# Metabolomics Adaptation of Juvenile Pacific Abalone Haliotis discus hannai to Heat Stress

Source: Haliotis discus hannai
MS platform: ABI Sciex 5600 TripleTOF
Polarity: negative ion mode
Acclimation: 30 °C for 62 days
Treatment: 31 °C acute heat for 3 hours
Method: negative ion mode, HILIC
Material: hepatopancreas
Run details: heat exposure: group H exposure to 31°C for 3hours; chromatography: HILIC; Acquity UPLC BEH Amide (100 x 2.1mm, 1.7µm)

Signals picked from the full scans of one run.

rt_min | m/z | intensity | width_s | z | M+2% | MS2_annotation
5.01 | 490.881 | 4.5e4 | 4 | 1 | 37 |
5.01 | 686.846 | 3.8e4 | 4 | 1 | - |
5.01 | 352.961 | 2.9e4 | 3 | 1 | 27 |
5.01 | 448.869 | 1.8e4 | 6 | 1 | - |
5.01 | 481.191 | 1.8e4 | 3 | 1 | 6 |
5.02 | 506.914 | 5.0e4 | 4 | 1 | 38 |
5.02 | 114.986 | 3.3e4 | 8 | - | - |
5.02 | 158.978 | 3.3e4 | 6 | 1 | - |
5.02 | 254.980 | 3.2e4 | 3 | - | - |
5.02 | 350.887 | 2.8e4 | 6 | 1 | - |
5.03 | 252.904 | 3.1e4 | 8 | 1 | - |
5.03 | 334.854 | 2.2e4 | 8 | 1 | - |
5.04 | 236.872 | 7.0e4 | 9 | - | - |
5.09 | 159.085 | 4.1e4 | 3 | 1 | - |
5.15 | 152.046 | 2.4e4 | 4 | 1 | - |
5.17 | 235.094 | 1.7e4 | 4 | - | - |
5.22 | 481.192 | 1.2e5 | 4 | 1 | 3 |
5.22 | 179.064 | 3.6e4 | 7 | 1 | - |
5.23 | 236.090 | 6.0e4 | 5 | 1 | 2 |
5.27 | 141.074 | 2.1e4 | 3 | - | - |
5.33 | 514.352 | 3.7e4 | 22 | - | - |
5.37 | 207.061 | 2.3e4 | 3 | 1 | - |
5.40 | 181.057 | 5.5e4 | 4 | - | - |
5.40 | 138.048 | 3.0e4 | 4 | - | - |
5.40 | 108.017 | 1.8e4 | 3 | - | - |
5.41 | 199.047 | 1.9e4 | 3 | - | - |
5.42 | 305.150 | 6.8e4 | 3 | - | - |
5.42 | 377.175 | 6.6e4 | 4 | 1 | 3 |
5.42 | 333.146 | 5.4e4 | 4 | 1 | 3 |
5.44 | 251.091 | 1.4e5 | 4 | 1 | - |
5.44 | 88.045 | 1.3e5 | 3 | 1 | - |
5.44 | 261.123 | 5.4e4 | 3 | - | - |
5.44 | 257.164 | 4.9e4 | 6 | 1 | - |
5.44 | 61.991 | 1.9e4 | 20 | - | - |
5.44 | 319.113 | 1.7e4 | 3 | - | - |
5.46 | 429.147 | 3.5e4 | 5 | 1 | - |
5.50 | 286.988 | 4.7e4 | 8 | - | - |
5.50 | 170.051 | 2.5e4 | 4 | - | - |
5.51 | 141.024 | 1.5e6 | 4 | 1 | - |
5.51 | 411.008 | 1.6e5 | 4 | 1 | 3 |
5.51 | 575.024 | 1.3e5 | 4 | 1 | - |
5.51 | 245.055 | 7.3e4 | 3 | - | - |
5.51 | 427.040 | 6.6e4 | 4 | 1 | - |
5.51 | 99.010 | 4.7e4 | 6 | 1 | - |
5.51 | 451.002 | 3.9e4 | 5 | 1 | - |
5.51 | 680.994 | 3.3e4 | 4 | 1 | - |
5.51 | 697.026 | 3.1e4 | 3 | 1 | - |
5.51 | 763.001 | 2.3e4 | 3 | 1 | - |
5.52 | 305.039 | 2.4e5 | 4 | 1 | 3 |
5.52 | 223.031 | 2.2e5 | 4 | 1 | 2 |
5.52 | 387.046 | 1.7e5 | 3 | 1 | 3 |
5.52 | 345.033 | 1.3e5 | 4 | 1 | 2 |
5.52 | 493.016 | 1.2e5 | 4 | 1 | 3 |
5.52 | 469.054 | 1.1e5 | 3 | 1 | 4 |
5.52 | 329.001 | 1.1e5 | 5 | 1 | 2 |
5.52 | 657.030 | 8.7e4 | 3 | 1 | - |
5.52 | 263.026 | 7.9e4 | 4 | 1 | - |
5.52 | 181.018 | 7.0e4 | 5 | 1 | - |
5.52 | 551.062 | 6.8e4 | 3 | 1 | 5 |
5.52 | 509.047 | 6.0e4 | 3 | 1 | - |
5.52 | 739.040 | 4.9e4 | 3 | 1 | 7 |
5.52 | 615.017 | 3.9e4 | 4 | 1 | - |
5.52 | 633.069 | 3.8e4 | 3 | 1 | - |
5.52 | 533.010 | 3.7e4 | 5 | 1 | 5 |
5.52 | 598.987 | 3.2e4 | 4 | 1 | - |
5.52 | 516.978 | 3.1e4 | 5 | 1 | - |
5.52 | 821.046 | 2.6e4 | 3 | 1 | - |
5.52 | 591.054 | 1.9e4 | 3 | - | - |
5.53 | 246.994 | 1.4e5 | 7 | 1 | - |
5.53 | 368.995 | 4.9e4 | 6 | 1 | 5 |
5.55 | 434.970 | 2.8e4 | 6 | - | - |
5.55 | 118.056 | 2.3e4 | 5 | - | - |
5.56 | 286.074 | 1.4e5 | 5 | - | - |
5.56 | 204.981 | 4.5e4 | 8 | 1 | - |
5.56 | 270.956 | 3.3e4 | 8 | 1 | - |
5.56 | 352.963 | 3.1e4 | 8 | 1 | - |
5.56 | 164.986 | 2.0e4 | 9 | - | - |
5.56 | 310.950 | 1.7e4 | 8 | - | - |
5.57 | 228.943 | 1.7e4 | 5 | - | - |
5.58 | 188.948 | 3.6e4 | 5 | - | - |
5.69 | 195.061 | 9.2e4 | 7 | 1 | 1 |
5.72 | 290.036 | 3.3e5 | 3 | 1 | 2 |
5.72 | 165.014 | 2.8e5 | 3 | - | - |
5.72 | 245.043 | 1.5e5 | 3 | 1 | - |
5.72 | 312.018 | 4.6e4 | 3 | 1 | - |
5.72 | 247.027 | 3.6e4 | 3 | - | - |
5.72 | 193.046 | 3.0e4 | 3 | 1 | - |
5.72 | 273.008 | 2.7e4 | 3 | - | - |
5.72 | 265.096 | 2.2e4 | 2 | 1 | - |
5.72 | 122.005 | 1.7e4 | 3 | - | - |
5.74 | 779.364 | 2.3e4 | 4 | 1 | 9 |
5.75 | 421.087 | 6.0e4 | 4 | 1 | 5 |
5.75 | 257.164 | 2.7e4 | 9 | - | - |
5.75 | 243.030 | 2.1e4 | 5 | 1 | - |
5.77 | 259.026 | 2.1e4 | 3 | - | - |
5.78 | 371.237 | 4.5e4 | 4 | 1 | 3 |
5.78 | 193.081 | 3.8e4 | 4 | 1 | - |
5.79 | 469.110 | 1.3e6 | 3 | 1 | 3 |
5.79 | 491.093 | 2.1e4 | 4 | 1 | - |
5.79 | 939.232 | 2.0e4 | 3 | - | - |
5.79 | 158.053 | 1.8e4 | 3 | 1 | - |
5.79 | 302.070 | 1.7e4 | 3 | - | - |
5.81 | 341.126 | 2.2e4 | 3 | 1 | - |
5.82 | 337.094 | 4.9e4 | 4 | 1 | - |
5.85 | 317.071 | 2.1e4 | 4 | 1 | - |
5.86 | 101.030 | 2.1e4 | 4 | 1 | - |
5.87 | 335.093 | 6.2e4 | 4 | 1 | - |
5.87 | 258.147 | 4.6e4 | 3 | 1 | - |
5.87 | 202.028 | 2.9e4 | 3 | 1 | - | C6H8N3O3S-
5.89 | 145.069 | 2.8e4 | 4 | - | - |
5.93 | 626.313 | 4.6e4 | 4 | 1 | 6 |
5.94 | 244.131 | 2.3e4 | 3 | - | - |
5.97 | 278.139 | 1.9e4 | 4 | 1 | - |
5.99 | 193.082 | 9.3e4 | 4 | 1 | - |
5.99 | 253.106 | 5.2e4 | 4 | 1 | - |
6.01 | 225.073 | 4.9e4 | 5 | 1 | - |
6.01 | 356.176 | 2.9e4 | 5 | 1 | - |
6.02 | 319.047 | 4.6e4 | 5 | 1 | - |
6.02 | 383.134 | 2.4e4 | 4 | 1 | 7 |
6.02 | 241.105 | 2.2e4 | 4 | 1 | - |
6.02 | 245.127 | 1.7e4 | 3 | - | - |
6.03 | 327.109 | 2.7e4 | 3 | - | - |
6.03 | 259.108 | 2.1e4 | 3 | - | - |
6.04 | 514.352 | 4.3e4 | 30 | - | - |
6.10 | 195.061 | 5.5e4 | 6 | 1 | - |
6.10 | 245.090 | 3.4e4 | 3 | 1 | 2 |
6.11 | 242.092 | 8.4e4 | 4 | - | - |
6.11 | 316.133 | 7.8e4 | 3 | 1 | - |
6.11 | 171.015 | 7.4e4 | 3 | 1 | - |
6.11 | 318.111 | 2.1e4 | 4 | - | - |
6.15 | 610.280 | 5.6e4 | 4 | 1 | 5 |
6.19 | 117.025 | 1.8e5 | 3 | 1 | - |
6.19 | 73.033 | 3.9e4 | 3 | - | - |
6.19 | 193.045 | 1.9e4 | 5 | 1 | - |
6.20 | 485.106 | 3.9e4 | 4 | 1 | - |
6.21 | 494.225 | 4.8e4 | 3 | 1 | - |
6.22 | 289.050 | 1.8e5 | 3 | 1 | 4 |
6.22 | 253.063 | 1.4e5 | 3 | 1 | 3 | C11H13N2O3S-
6.25 | 556.195 | 2.0e5 | 3 | 1 | 4 |
6.25 | 214.060 | 1.7e5 | 3 | 1 | 1 |
6.25 | 179.065 | 1.2e5 | 6 | 1 | 1 |
6.25 | 404.125 | 5.5e4 | 4 | 1 | 3 |
6.25 | 341.126 | 4.5e4 | 5 | 1 | 3 | C16H21O8-
6.25 | 161.053 | 2.7e4 | 5 | 1 | - |
6.27 | 147.037 | 2.2e4 | 2 | - | - |
6.27 | 572.110 | 2.0e4 | 3 | 1 | - |
6.29 | 174.050 | 2.5e5 | 3 | - | - |
6.29 | 567.283 | 4.3e4 | 4 | 1 | - |
6.29 | 130.057 | 2.1e4 | 3 | - | - |
6.30 | 239.090 | 8.2e4 | 4 | 1 | 2 |
6.30 | 488.187 | 4.7e4 | 5 | 1 | 4 |
6.30 | 263.054 | 2.5e4 | 4 | 1 | - |
6.31 | 146.053 | 1.1e6 | 3 | 1 | 1 |
6.31 | 128.042 | 2.7e5 | 3 | - | - |
6.31 | 102.061 | 1.5e5 | 3 | 1 | - |
6.31 | 315.096 | 4.3e4 | 4 | 1 | - |
6.34 | 288.134 | 1.9e4 | 4 | 1 | - |
6.38 | 241.024 | 1.6e5 | 3 | - | - |
6.41 | 132.037 | 6.9e4 | 4 | - | - |
6.47 | 514.351 | 4.2e4 | 24 | - | - |
6.49 | 448.136 | 2.1e4 | 5 | 1 | 7 |
6.50 | 321.146 | 1.8e4 | 4 | 1 | - |
6.51 | 273.052 | 2.0e4 | 3 | - | - |
6.53 | 407.108 | 5.2e4 | 4 | - | - |
6.53 | 133.021 | 1.8e4 | 13 | 1 | - |
6.54 | 353.090 | 1.8e4 | 4 | 1 | 4 |
6.58 | 744.345 | 1.8e4 | 3 | 1 | 8 |
6.60 | 321.065 | 4.4e4 | 4 | 1 | - |
6.60 | 145.021 | 2.5e4 | 3 | - | - |
6.60 | 175.033 | 2.2e4 | 3 | 1 | - |
6.62 | 615.215 | 2.5e4 | 4 | 1 | 8 |
6.62 | 337.058 | 1.9e4 | 3 | 1 | - |
6.66 | 766.342 | 4.5e4 | 3 | 1 | 8 |
6.70 | 645.228 | 9.1e4 | 3 | 1 | 7 |
6.70 | 1009.392 | 8.5e4 | 3 | 1 | 11 |
6.70 | 320.078 | 2.6e4 | 4 | - | - |
6.79 | 353.090 | 1.9e4 | 5 | 1 | - |
6.82 | 1009.391 | 5.7e4 | 3 | 1 | 11 |
6.85 | 96.965 | 1.2e6 | 3 | - | - |
6.85 | 194.937 | 1.7e5 | 3 | - | - |
6.85 | 79.961 | 8.2e4 | 3 | - | - |
6.85 | 98.960 | 4.3e4 | 3 | - | - |
6.85 | 111.952 | 2.5e4 | 3 | - | - |
6.85 | 174.946 | 2.4e4 | 3 | - | - |
6.91 | 606.106 | 7.7e5 | 4 | 1 | 4 |
6.92 | 298.039 | 5.9e4 | 3 | 1 | - |
6.92 | 850.415 | 3.1e4 | 3 | 1 | 12 |
6.94 | 171.015 | 2.6e4 | 5 | - | - |
6.95 | 458.084 | 3.4e5 | 3 | 1 | 5 |
6.98 | 333.077 | 2.2e5 | 3 | 1 | - |
6.99 | 514.350 | 2.2e4 | 4 | - | - |
7.06 | 323.044 | 5.9e4 | 5 | 1 | 5 |
7.06 | 964.417 | 3.5e4 | 6 | 1 | 11 |
7.08 | 300.065 | 1.6e5 | 5 | 1 | 2 |
7.10 | 350.091 | 4.7e4 | 4 | - | - |
7.10 | 456.068 | 3.4e4 | 4 | 1 | - |
7.12 | 652.148 | 7.0e4 | 4 | 1 | 7 |
7.14 | 351.075 | 6.8e5 | 4 | 1 | 2 |
7.14 | 703.158 | 8.9e4 | 3 | 1 | 8 |
7.14 | 175.033 | 6.1e4 | 4 | 1 | 2 |
7.14 | 711.144 | 1.8e4 | 3 | 1 | 9 |
7.19 | 341.126 | 2.2e4 | 4 | 1 | - |
7.24 | 456.068 | 3.4e4 | 4 | 1 | - |
7.38 | 275.103 | 1.7e4 | 3 | 1 | - |
7.42 | 369.086 | 4.3e4 | 5 | 1 | 3 |
7.47 | 476.096 | 3.4e4 | 4 | 1 | 6 |
7.56 | 369.086 | 2.1e4 | 3 | 1 | 3 |
7.75 | 415.565 | 2.4e4 | 3 | 2 | - |
7.86 | 634.126 | 2.2e4 | 3 | 1 | 9 |
7.88 | 527.116 | 5.4e4 | 4 | 1 | 5 |
7.91 | 611.176 | 2.4e4 | 3 | 1 | 12 |
7.92 | 665.250 | 5.6e4 | 3 | 1 | 6 |
8.04 | 173.112 | 5.1e4 | 5 | 1 | - |
8.04 | 131.089 | 3.2e4 | 5 | 1 | - |
8.13 | 827.312 | 3.4e4 | 4 | 1 | 9 |
8.46 | 257.164 | 3.9e4 | 47 | 1 | - |
8.59 | 514.351 | 5.8e4 | 54 | 1 | 4 |
9.55 | 172.966 | 2.6e4 | 70 | - | - |
9.57 | 154.955 | 2.2e4 | 70 | - | - |
10.23 | 60.996 | 2.4e4 | 42 | - | - |
